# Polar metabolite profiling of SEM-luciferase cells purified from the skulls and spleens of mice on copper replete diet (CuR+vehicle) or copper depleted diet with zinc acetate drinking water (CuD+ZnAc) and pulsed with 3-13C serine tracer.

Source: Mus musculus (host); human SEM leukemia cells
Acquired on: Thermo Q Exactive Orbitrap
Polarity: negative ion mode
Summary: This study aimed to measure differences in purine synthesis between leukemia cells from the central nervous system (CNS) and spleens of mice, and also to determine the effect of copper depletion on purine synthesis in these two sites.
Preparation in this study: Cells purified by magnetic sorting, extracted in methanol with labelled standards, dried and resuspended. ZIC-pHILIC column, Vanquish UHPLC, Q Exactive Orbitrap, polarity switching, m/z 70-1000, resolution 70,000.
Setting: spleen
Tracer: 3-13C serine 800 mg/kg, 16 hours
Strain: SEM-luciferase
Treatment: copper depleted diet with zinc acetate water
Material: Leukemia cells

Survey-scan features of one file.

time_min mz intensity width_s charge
6.42 94.981 9.8e6 18 -
6.42 259.046 6.3e6 33 1
6.43 209.031 4.8e6 80 -
6.45 339.201 5.1e6 70 -
6.45 99.009 4.4e6 32 -
6.47 147.030 1.8e7 48 1
6.55 94.981 9.9e6 8 -
6.59 128.036 5.1e6 13 -
6.68 130.015 1.4e7 39 1
6.74 167.021 8.6e6 16 1
6.76 363.039 8.8e6 16 1
6.80 195.051 1.1e7 25 1
6.82 337.059 1.0e7 23 1
6.82 355.053 4.9e6 28 -
6.82 367.070 3.7e6 14 1
6.84 163.025 1.1e8 7 -
6.84 165.041 4.0e7 7 -
6.84 335.044 4.0e7 27 1
6.84 334.048 9.6e6 27 -
6.86 106.996 5.4e6 48 1
6.86 105.019 4.7e6 53 -
6.88 316.992 1.0e7 18 -
6.90 307.049 5.6e7 23 -
6.90 175.025 1.4e7 9 -
6.90 306.052 1.4e7 22 -
6.90 339.075 3.9e6 22 1
6.90 327.058 3.5e6 24 1
6.92 163.025 1.2e8 20 1
6.92 165.041 4.6e7 27 1
6.92 173.010 3.5e7 44 -
6.92 153.997 3.3e7 5 -
6.92 103.004 3.1e7 17 -
6.92 245.044 1.6e7 27 1
6.92 309.064 1.2e7 25 1
6.92 320.999 8.0e6 18 1
6.92 106.996 5.9e6 18 -
6.93 135.030 2.3e8 30 1
6.95 278.057 1.5e7 28 -
6.95 308.052 6.0e6 24 -
6.97 365.994 3.5e6 25 -
6.99 279.054 5.7e7 28 1
6.99 153.997 2.9e7 24 -
6.99 147.030 1.5e7 29 -
6.99 94.981 1.3e7 17 -
7.05 190.036 2.0e7 67 -
7.05 138.986 4.8e6 14 -
7.09 94.981 1.1e7 14 -
7.13 289.996 1.2e7 35 -
7.15 96.970 5.3e6 6 -
7.18 154.015 5.3e6 22 -
7.20 115.004 1.2e7 7 -
7.26 103.004 1.2e7 10 -
7.26 281.052 5.4e6 14 1
7.30 309.047 8.7e6 16 1
7.32 289.038 4.5e6 11 1
7.34 96.970 1.2e7 12 -
7.34 337.042 4.9e6 34 -
7.34 319.049 4.6e6 18 1
7.34 339.058 3.8e6 25 -
7.36 144.007 3.7e6 33 -
7.40 115.004 4.8e7 9 -
7.40 71.014 5.0e6 16 -
7.40 92.928 4.1e6 31 -
7.43 142.999 2.5e7 14 -
7.47 214.997 6.3e6 26 -
7.49 255.048 2.0e7 13 1
7.49 215.068 3.5e6 14 -
7.51 180.991 2.5e7 24 1
7.51 291.036 1.5e7 22 -
7.51 233.078 3.9e6 14 1
7.53 145.015 1.8e9 24 1
7.55 161.009 4.8e6 32 -
7.55 175.016 3.5e6 27 -
7.59 115.004 5.8e7 15 1
7.59 118.051 1.5e7 6 -
7.59 145.009 1.0e7 22 -
7.59 145.022 4.9e6 24 -
7.59 145.061 3.7e6 11 -
7.61 87.009 1.3e7 25 1
7.61 99.009 6.7e6 42 -
7.61 71.014 4.8e6 17 -
7.62 391.034 3.5e6 25 -
7.64 142.999 3.9e7 21 1
7.64 154.063 6.8e6 14 -
7.64 323.063 5.7e6 34 1
7.66 175.025 1.0e9 10 -
7.66 226.997 8.2e7 33 1
7.66 231.052 5.8e6 13 1
7.68 129.020 2.4e7 65 -
7.68 208.986 2.2e7 40 1
7.68 118.051 2.0e7 9 1
7.68 96.970 1.3e7 21 -
7.68 182.010 4.3e6 62 1
7.70 242.080 4.6e7 17 1
7.70 226.013 5.1e6 42 -
7.72 292.073 5.3e7 16 1
7.72 195.051 1.3e7 13 1
7.72 311.063 4.9e6 10 -
7.72 365.054 4.6e6 22 -
7.74 165.041 2.0e8 13 1
